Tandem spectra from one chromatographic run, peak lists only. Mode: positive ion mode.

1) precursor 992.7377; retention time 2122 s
259.1872=0.10
277.2449=0.57
279.2228=0.07
289.3004=0.05
293.2792=0.06
295.1713=0.67
333.2733=0.07
351.2172=0.35
369.3698=0.11
405.3035=0.06
443.4135=0.09
461.4043=0.06
489.4529=0.13
515.4654=0.38
517.4252=0.09
533.4993=0.37
535.4769=0.42
543.4068=0.13
553.4184=0.18
559.7006=0.05
561.4888=0.09
609.6154=0.06
627.5698=0.95
645.4885=1.00
663.5798=0.22
683.7940=0.06
695.6917=0.06
783.7717=0.06
791.7316=0.07
799.5037=0.06
811.7006=0.16
827.6880=0.05
829.8669=0.12
907.7007=0.06
940.0374=0.12
975.6557=0.18

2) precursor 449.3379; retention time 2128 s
107.0548=0.03
109.0298=0.03
123.0180=0.11
165.1831=0.03
167.1918=0.02
173.0396=0.02
183.2212=0.02
195.1621=0.04
197.1483=0.04
203.2136=0.04
247.2096=0.02
250.1570=0.03
255.2626=0.07
281.0122=0.02
282.3203=0.03
305.8490=0.02
309.2836=0.03
351.3379=0.04
363.0283=0.03
367.2448=0.04
373.4409=0.07
375.4305=0.06
377.4059=0.07
387.8304=0.06
389.4680=0.10
390.8063=0.11
394.4278=0.02
399.4922=0.03
403.6994=0.10
413.4476=0.09
416.2428=0.03
431.4784=1.00
432.5117=0.20
433.2653=0.06
441.5201=0.04

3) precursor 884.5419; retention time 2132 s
184.0574=0.07
283.3393=0.22
351.3212=0.06
385.3531=0.07
463.5357=0.07
487.3889=0.09
557.5375=0.05
580.4901=0.05
623.7163=0.05
624.6874=0.07
629.3687=0.05
652.6553=0.06
675.4587=0.06
682.0151=0.06
685.8305=0.17
691.4689=0.11
699.6974=0.18
748.6227=0.06
764.6926=0.08
767.5512=0.06
768.7581=0.11
783.7216=0.20
797.6521=1.00
798.9191=0.20
799.7473=0.07
807.5934=0.09
820.7619=0.05
821.6257=0.08
822.7300=0.06
824.7888=0.05
825.5259=0.25
826.6440=0.12
836.9227=0.12
848.2010=0.07
866.7406=0.28
875.6594=0.11

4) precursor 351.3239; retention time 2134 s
97.0564=0.05
109.0397=0.06
110.9878=0.08
123.0322=0.09
125.1478=0.04
135.0361=0.03
136.9587=0.05
139.1039=0.10
151.1239=0.07
162.9909=0.05
165.1138=0.18
167.1764=0.03
177.1011=0.05
179.2197=0.03
193.2473=0.11
197.1639=0.03
207.2321=0.04
211.1882=0.03
225.2162=0.09
233.2066=0.04
241.2524=0.04
249.1955=0.07
253.1839=0.04
273.1385=0.05
277.3230=0.07
291.1703=0.11
292.0077=0.08
295.3167=0.03
305.3315=0.12
306.1098=0.08
309.0892=0.03
315.3790=0.10
333.2886=1.00
334.2790=0.06
342.9848=0.06
344.0824=0.03

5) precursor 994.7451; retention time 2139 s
277.2252=1.00
278.2789=0.57
279.2989=0.22
295.2351=0.50
296.2112=0.67
333.3091=0.23
334.2194=0.27
352.2344=0.24
354.3286=0.21
369.2170=0.46
412.2682=0.24
452.3472=0.27
515.4299=0.32
516.4393=0.34
517.4368=0.60
518.5172=0.28
523.3958=0.20
533.5385=0.29
534.5444=0.36
535.4377=0.45
536.4399=0.67
537.5367=0.54
628.5381=0.74
629.4478=0.79
639.2159=0.27
645.6436=0.35
646.5350=0.61
647.6347=0.82
665.7362=0.31
719.6971=0.28
739.6099=0.34
909.5796=0.52
922.6606=0.27
934.3601=0.24
941.9409=0.34
977.6259=0.34

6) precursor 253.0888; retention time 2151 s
56.9971=0.02
109.1113=0.05
122.9372=0.08
125.0489=0.03
133.0375=0.06
137.1320=0.06
138.0916=0.05
156.9449=0.06
167.1216=0.02
175.1510=0.14
177.1320=0.07
189.2124=0.02
193.0951=0.26
194.0804=0.04
195.1147=0.21
211.0587=0.64
217.1886=0.16
223.1806=0.09
235.1842=1.00
236.1593=0.13

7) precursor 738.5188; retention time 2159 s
184.0734=1.00
185.0770=0.24
186.0777=0.10
738.5175=0.09

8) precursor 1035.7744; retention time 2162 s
310.2533=0.25
322.3076=0.13
387.1742=0.21
467.3956=0.24
565.2821=0.12
663.4085=0.11
669.0260=0.22
732.2795=0.05
749.6110=0.26
757.7136=0.07
758.5264=0.08
796.8347=0.09
858.5458=0.15
895.6775=0.15
899.3508=0.21
913.6131=0.11
924.7430=0.27
947.7952=0.18
948.5109=0.10
950.4605=1.00
951.1212=0.12
964.3055=0.20
975.8574=0.25
977.8692=0.67
978.6146=0.21
992.2087=0.12
994.5899=0.15
997.6219=0.13
1001.0510=0.42
1017.6651=0.44

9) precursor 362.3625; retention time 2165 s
95.0611=0.07
109.0015=0.05
121.0556=0.14
135.0633=0.13
141.1648=0.09
164.0810=0.09
175.1913=0.21
176.1447=0.08
177.1614=0.05
185.0940=0.14
191.0472=0.08
193.1453=0.08
194.0456=0.14
197.2034=0.06
203.1282=0.10
211.1508=0.08
217.2015=0.09
229.2211=0.07
233.2815=0.06
239.1192=0.09
249.0952=0.07
250.1194=0.11
271.1783=0.09
281.0333=0.07
290.2466=0.18
301.3253=0.05
302.2931=0.36
303.3683=0.13
304.2782=0.08
305.0249=0.09
307.1363=0.51
313.2775=0.08
317.3430=0.13
319.3022=0.13
327.3428=0.18
344.3941=1.00

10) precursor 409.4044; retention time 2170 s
95.1108=0.05
109.1014=0.15
111.0721=0.08
123.0253=0.14
125.0360=0.08
137.0782=0.10
139.1173=0.05
151.1127=0.14
153.0572=0.03
165.1941=0.10
179.0975=0.10
206.9656=0.04
209.2121=0.04
219.2022=0.04
225.2832=0.05
249.2470=0.04
251.1542=0.03
267.3011=0.06
293.2650=0.05
296.9433=0.04
305.3739=0.03
307.3698=0.03
321.2671=0.04
323.2500=0.05
336.7224=0.03
343.4174=0.07
347.2432=0.03
349.3270=0.06
350.4090=0.03
351.3127=0.06
353.3539=0.10
364.2964=0.03
373.4522=0.20
391.4551=1.00
392.4244=0.08
400.4944=0.06

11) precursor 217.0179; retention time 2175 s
106.9911=0.05
111.0927=0.03
114.0479=0.04
123.0210=0.03
139.0595=0.04
147.0516=0.11
155.1360=0.74
157.0247=0.15
157.8875=0.09
161.1585=0.05
172.9828=0.55
175.0533=0.19
199.1133=1.00

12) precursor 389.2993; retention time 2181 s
123.0980=0.08
143.1858=0.06
149.0325=0.05
153.1678=0.04
163.0524=0.04
166.9468=0.04
189.1213=0.07
191.1503=0.07
214.2604=0.05
231.2534=0.04
233.1793=0.05
237.0302=0.05
259.2092=0.08
266.1477=0.05
267.2430=0.12
279.1795=0.11
303.9528=0.07
304.8671=0.12
309.2036=0.08
313.3645=0.05
317.2618=0.11
322.0232=0.04
326.2006=0.04
329.0747=0.04
331.2321=0.05
332.2535=0.12
333.2328=0.08
345.1975=0.08
347.3190=0.07
353.1104=0.04
354.2399=0.25
357.4313=0.04
359.3841=0.05
363.1051=0.04
371.3481=1.00
372.3142=0.36

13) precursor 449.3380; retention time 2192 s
109.0198=0.02
126.9906=0.03
128.8875=0.02
149.0536=0.03
151.0491=0.02
202.8885=0.05
205.8129=0.02
207.1800=0.02
230.0576=0.03
249.2826=0.04
263.9580=0.03
281.1810=0.03
282.1871=0.03
307.2530=0.03
316.1831=0.02
317.2829=0.02
319.3960=0.02
325.3569=0.03
337.3714=0.03
347.2827=0.03
350.3166=0.02
361.3372=0.04
364.1823=0.05
365.3431=0.02
375.3819=0.02
389.3898=0.14
390.3189=0.08
403.4143=0.06
405.4312=0.12
407.2184=0.04
421.4597=0.04
422.3724=0.04
428.8057=0.06
431.4935=1.00
432.5005=0.14
433.4625=0.09

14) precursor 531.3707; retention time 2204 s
165.0561=0.11
181.0865=0.08
193.0911=0.13
195.1996=0.15
209.0826=0.05
225.0309=0.07
247.2166=0.05
265.0668=0.15
359.1312=0.05
372.3908=0.06
377.2802=0.10
385.2115=0.05
392.4278=0.06
411.4399=0.07
413.4216=0.10
415.3076=0.19
431.3581=0.07
446.0213=0.16
447.2805=0.07
450.3114=0.07
468.3205=0.05
470.3866=0.12
471.4025=0.44
473.4333=0.26
475.3694=0.11
485.4397=0.07
487.2841=0.25
488.3458=0.82
496.1315=0.47
497.9925=0.08
503.4335=0.06
508.9810=0.07
512.5140=0.06
513.4719=1.00
514.3389=0.53
522.9951=0.14

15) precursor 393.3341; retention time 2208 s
113.0820=0.06
123.0094=0.04
124.9870=0.03
137.1782=0.06
148.9702=0.11
149.9105=0.05
151.0635=0.08
154.9555=0.05
168.9403=0.05
217.1979=0.03
221.1839=0.05
239.2111=0.03
253.2237=0.05
263.2549=0.09
271.2621=0.06
277.3089=0.10
279.0811=0.10
280.1839=0.14
281.1426=0.29
282.0873=0.03
283.1704=0.07
305.1797=0.08
308.2389=0.03
309.3449=0.05
319.3182=0.07
323.1611=0.04
330.1441=0.03
333.1228=0.06
334.3555=0.05
335.3301=0.20
343.4213=0.06
348.1794=0.05
349.2170=0.04
357.3553=0.17
375.3289=1.00
376.2923=0.34

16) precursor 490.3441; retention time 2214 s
148.9852=0.05
184.0037=0.06
233.2142=0.07
265.3254=0.05
277.3116=0.07
307.2102=0.10
312.2055=0.06
345.2137=0.05
365.2282=0.07
369.3974=0.06
371.3308=0.13
382.3658=0.05
388.1038=0.05
393.3267=0.28
399.7472=0.12
401.1992=0.09
403.0257=0.07
404.3808=0.29
405.0288=0.19
406.1241=0.19
415.3907=0.07
416.4122=0.06
430.3965=0.23
432.4529=0.10
433.4714=0.06
434.6679=0.08
439.4521=0.05
444.5043=0.14
445.8281=0.05
447.4010=0.18
448.3715=0.12
455.4913=0.07
458.4222=0.06
473.4880=1.00
475.5121=0.21
481.8060=0.53

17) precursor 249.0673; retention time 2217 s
80.8934=0.05
109.0658=0.04
118.1153=0.07
123.0777=0.19
133.1162=0.04
135.0730=0.05
137.1781=0.10
147.0790=0.10
149.1148=0.13
160.1312=0.31
161.0050=0.16
163.1973=0.10
164.9520=0.20
175.1829=0.15
176.1504=0.47
177.1970=0.11
185.9028=0.04
189.0781=0.36
191.1814=0.15
193.1291=0.30
203.1686=0.07
207.1781=0.26
231.2494=1.00
232.0258=0.07

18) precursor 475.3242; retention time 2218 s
306.1336=0.03
361.1920=0.11
362.1961=0.60
363.1990=0.92
418.2584=0.29
419.2617=1.00
475.3246=0.27

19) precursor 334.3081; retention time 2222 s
95.1229=0.15
111.0387=0.20
202.1588=0.09
221.9632=0.28
239.1756=0.07
247.3089=0.27
249.0898=0.42
250.0177=0.16
263.2538=0.20
275.2411=0.53
278.3252=0.29
279.3473=0.13
316.3237=1.00
317.3068=0.82

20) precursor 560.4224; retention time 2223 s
473.5638=0.16
475.2741=0.05
499.3689=1.00
500.4074=0.14
501.6821=0.02
517.3682=0.97
518.4514=0.07
542.3580=0.34
543.4244=0.08
551.8928=0.03

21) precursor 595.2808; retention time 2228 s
165.0887=0.03
184.0785=0.02
221.2011=0.04
239.2818=0.57
246.9173=0.02
255.1226=0.02
322.0994=0.36
371.1799=0.05
441.4327=0.03
510.0963=0.05
512.8835=0.03
534.6234=0.02
535.6417=0.08
537.7068=0.02
551.5717=0.03
576.6725=0.11
577.7002=0.33
578.3926=1.00
586.0851=0.05

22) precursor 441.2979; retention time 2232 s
129.0765=0.04
143.0798=0.05
184.0484=0.04
211.1611=0.08
217.9353=0.04
223.0907=0.05
233.2092=0.04
257.1643=0.05
265.2645=0.04
269.2349=0.13
283.2201=0.11
287.3253=0.03
291.1646=0.05
297.2597=0.05
298.1465=0.04
301.2084=0.14
305.2384=0.06
307.2102=0.07
315.2155=0.61
316.1298=0.09
329.2838=0.11
349.3386=0.06
356.3510=0.26
357.0049=0.08
361.2765=0.03
376.3577=0.03
379.2612=0.10
381.3084=0.36
382.9965=0.15
385.3074=0.05
393.4230=0.04
397.3415=0.06
405.3546=0.11
413.4284=0.11
423.4826=1.00
424.3622=0.47

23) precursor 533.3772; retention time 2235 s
157.0337=0.03
225.0256=0.02
231.1715=0.02
235.2349=0.03
239.2612=0.04
247.0369=0.02
255.2567=0.03
353.3127=0.04
361.3559=0.02
372.2033=0.02
377.3745=0.03
380.3247=0.11
383.3564=0.02
403.3416=0.12
407.3927=0.03
417.6819=0.09
419.4393=0.02
421.5068=0.03
430.2203=0.02
433.0941=0.03
447.8310=0.05
449.4904=0.04
459.4906=0.06
471.4942=0.03
473.5241=1.00
474.5262=0.09
475.4987=0.06
487.5566=0.06
501.4719=0.03
515.5552=0.35
516.5013=0.21
525.0241=0.17

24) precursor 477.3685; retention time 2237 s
137.0339=0.04
157.0007=0.03
174.0653=0.06
192.9974=0.08
207.1698=0.02
255.1936=0.02
267.0187=0.03
277.2416=0.03
279.2739=0.05
293.1088=0.05
305.2984=0.02
333.2904=0.03
351.2797=0.03
355.2314=0.03
357.2899=0.05
375.3550=0.05
391.0882=0.10
397.4112=0.03
403.0970=0.08
404.4318=0.06
408.3890=0.04
417.2849=0.09
419.3837=0.05
420.4622=0.09
421.3200=0.26
433.1487=0.20
435.4546=0.04
441.5045=0.09
442.5274=0.04
449.7240=0.02
452.7151=0.06
459.3732=1.00
460.4412=0.33
461.4149=0.05
469.2022=0.11
474.8175=0.04

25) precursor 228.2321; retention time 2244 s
58.0528=0.09
76.0072=0.06
99.9958=0.06
111.0626=0.55
125.0362=0.08
128.0983=0.28
129.0450=0.11
141.1404=0.18
154.1553=0.08
158.2043=0.21
165.1465=0.09
168.1755=0.27
169.2124=0.07
170.0804=0.52
180.9398=0.11
185.0424=0.06
186.2063=1.00
193.1776=0.31
197.1053=0.17
206.2091=0.21
211.2344=0.70

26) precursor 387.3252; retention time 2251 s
133.1046=0.02
173.0865=0.08
189.0652=0.02
197.2042=0.03
201.0665=1.00
202.1271=0.07
219.2011=0.10
261.2280=0.05
264.0994=0.02
313.3488=0.02
327.3647=0.04
329.2149=0.03
331.2289=0.03
369.3262=0.25
370.2847=0.03

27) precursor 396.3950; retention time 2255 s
97.1228=0.04
110.0370=0.04
122.1659=0.05
130.0995=0.06
151.1799=0.05
153.0877=0.04
167.0352=0.04
175.9491=0.05
179.1697=0.09
182.1071=0.04
193.2434=0.04
214.1308=0.03
223.0882=0.05
237.1856=0.03
241.1149=0.05
267.1888=0.03
293.3020=0.09
294.3267=0.07
298.3727=0.05
303.2176=0.05
306.2314=0.03
309.3576=0.09
310.8979=0.08
312.0581=0.11
336.2537=0.04
337.2667=0.13
338.2564=0.06
338.9713=0.07
350.3499=0.23
354.4305=0.07
360.4173=0.21
361.3395=0.08
370.9909=0.04
378.3928=1.00
379.4064=0.65
380.1461=0.07

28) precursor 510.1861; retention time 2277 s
128.9538=0.03
237.0794=1.00
238.0800=0.33
239.0760=0.74
313.0938=0.02

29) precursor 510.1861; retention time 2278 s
237.0241=0.14
238.0246=0.05
239.0743=0.15
451.4290=0.02
460.3642=0.06
461.1696=1.00
492.4217=0.05
493.3607=0.03

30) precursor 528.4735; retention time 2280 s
139.0266=0.11
191.1161=0.18
202.1770=0.25
249.1280=0.16
255.1863=0.14
271.3363=0.25
296.2917=0.12
321.3430=0.15
326.9861=0.26
353.3418=0.15
364.4015=0.34
377.9167=0.14
397.3553=0.12
409.3030=0.20
417.0298=0.16
443.3271=0.57
444.0922=0.16
451.6662=0.12
457.2094=0.19
465.4621=0.14
468.3044=0.20
469.3075=0.48
470.5267=0.43
472.4630=0.27
473.5590=0.31
483.4411=0.24
492.8256=0.29
493.4480=0.37
496.4441=0.11
497.4893=0.14
510.6826=1.00
511.5027=0.56
512.2831=0.30
519.8032=1.00
520.4238=0.22
525.2838=0.21

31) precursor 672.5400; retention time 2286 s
363.3480=0.04
475.4115=0.41
500.4384=0.03
501.4847=0.07
518.3574=0.06
527.5117=0.04
560.4631=1.00
561.5153=0.03
597.6585=0.02
598.7002=0.03
612.5825=0.18
613.5101=0.07
614.6890=0.03
654.5186=0.03
655.5557=0.07
657.5530=0.04

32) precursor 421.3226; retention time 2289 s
71.0153=0.08
85.0696=0.19
86.0783=0.13
123.1111=0.10
126.8966=0.69
128.0191=0.58
129.0511=0.19
141.1180=0.08
148.8651=0.07
154.9761=0.13
165.1648=0.09
177.1526=0.09
253.1851=0.06
261.2009=0.10
262.2369=0.17
263.2479=0.07
267.2256=0.06
275.2424=0.35
276.1375=0.72
277.1983=0.80
289.6939=0.06
291.2346=0.08
293.1855=0.17
294.1960=0.25
295.2732=0.35
307.3060=0.06
309.1808=0.11
337.1283=0.06
360.6796=0.08
363.3919=0.09
375.2886=0.06
376.3864=0.49
385.4211=0.10
393.4738=0.07
403.3506=1.00
404.2833=0.20

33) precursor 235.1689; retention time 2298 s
81.0496=0.04
95.0892=0.22
113.0255=0.09
121.0490=0.08
123.0568=0.12
128.9956=0.21
134.9303=0.05
150.9932=0.06
156.8819=0.06
165.0768=0.03
166.0826=0.05
175.2044=0.18
177.0579=0.04
178.0249=0.03
179.1678=0.50
180.0832=0.06
189.2022=0.03
192.1443=0.02
193.0169=1.00
194.0030=0.04
203.1107=0.04
207.2484=0.05
217.1909=0.88
218.2453=0.13

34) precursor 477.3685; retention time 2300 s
123.0749=0.04
128.8637=0.08
151.1993=0.03
165.1495=0.04
171.1907=0.03
179.1245=0.03
191.1125=0.02
222.1712=0.02
260.2701=0.05
267.3131=0.03
293.3065=0.05
295.1749=0.04
304.1822=0.02
337.1736=0.03
341.3793=0.02
347.2178=0.03
363.4384=0.04
371.3336=0.04
389.4461=0.03
393.3533=0.06
395.1501=0.04
407.4142=0.05
416.8947=0.09
418.7535=0.08
420.6988=0.04
421.3849=0.02
433.3080=0.09
435.2798=0.04
441.4617=0.07
442.4989=0.03
446.9888=0.03
452.1349=0.02
459.4122=1.00
460.4174=0.25
461.5117=0.02
469.1679=0.11

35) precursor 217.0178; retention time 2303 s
118.9847=0.06
129.8573=0.03
131.1052=0.02
133.0659=0.06
147.1845=0.03
155.1050=0.75
155.9051=0.03
157.0452=0.53
161.0938=0.07
173.1091=0.55
173.8170=0.06
175.2155=0.16
199.0903=1.00
200.1340=0.04

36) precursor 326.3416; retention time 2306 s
113.1086=0.02
132.9825=0.04
153.1740=0.05
154.0659=0.02
167.0661=0.02
175.0137=0.12
180.1162=0.03
181.2211=0.05
183.1737=0.07
186.1714=0.04
191.1163=0.05
204.0885=0.03
210.1125=0.02
213.2184=0.03
215.2720=0.04
219.2227=0.04
221.1680=0.06
223.2540=0.03
227.1922=0.03
228.9602=0.04
239.1554=0.11
241.0266=0.05
248.2448=0.06
251.0500=1.00
253.1933=0.03
254.2470=0.03
266.0028=0.25
266.9912=0.20
268.2572=0.07
285.8181=0.03
290.2875=0.06
291.2316=0.09
308.3347=0.49
309.2273=0.48
310.3271=0.03
317.0894=0.03

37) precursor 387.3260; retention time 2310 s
121.1447=0.03
149.0873=0.02
173.1039=0.09
201.0858=1.00
202.1247=0.06
219.1551=0.08
267.0124=0.03
369.3515=0.35
370.2950=0.04

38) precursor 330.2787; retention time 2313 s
98.9951=0.06
107.0332=0.02
111.0183=0.06
128.9256=0.02
130.0713=0.11
142.1871=0.03
148.1047=0.02
164.0273=0.06
169.1051=0.06
176.9976=0.37
205.2637=0.03
207.1839=0.27
215.0860=0.07
231.0230=0.03
234.1288=0.05
235.2622=0.12
246.0629=0.08
248.7222=0.02
251.0277=0.04
252.9139=0.70
254.0468=0.18
255.0752=0.11
256.2463=0.08
257.1055=0.04
270.1761=1.00
272.1021=0.03
273.1919=0.04
274.3117=0.03
285.2448=0.03
312.2827=0.69
313.2646=0.69
328.1996=0.04

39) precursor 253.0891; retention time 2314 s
95.0810=0.02
155.2027=0.04
161.0616=0.02
165.1805=0.03
168.9990=0.05
175.0242=0.08
177.0189=0.04
189.1893=0.02
193.0472=0.30
195.1424=0.10
196.2316=0.09
197.2240=0.11
211.0186=0.44
235.2068=1.00
244.2002=0.03

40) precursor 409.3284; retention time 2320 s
94.9832=0.02
97.0703=0.06
109.1400=0.02
111.1268=0.06
122.9739=0.06
137.0527=0.04
139.0455=0.04
157.0771=0.04
181.1371=0.02
193.0394=0.02
205.1690=0.03
207.0918=0.04
208.9587=0.02
233.2056=0.02
239.1017=0.02
279.1779=0.03
289.2541=0.02
291.2752=0.03
297.2327=0.03
305.0799=0.02
321.1943=0.04
324.2813=0.02
347.3331=0.05
349.3046=0.10
350.3162=0.07
352.0289=0.02
353.3149=0.07
363.4085=0.10
365.3759=0.03
366.3706=0.06
373.4033=0.14
374.4634=0.02
381.3965=0.05
391.3679=1.00
392.4242=0.23
400.3010=0.05

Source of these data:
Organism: Homo sapiens
Acquired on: LTQ Orbitrap Velos
Treatment: MERS-CoV delta4b mutant infection
Method: lipidomics, positive mode
Material: Calu-3 2B4 cells
Time: 0 hours
Study: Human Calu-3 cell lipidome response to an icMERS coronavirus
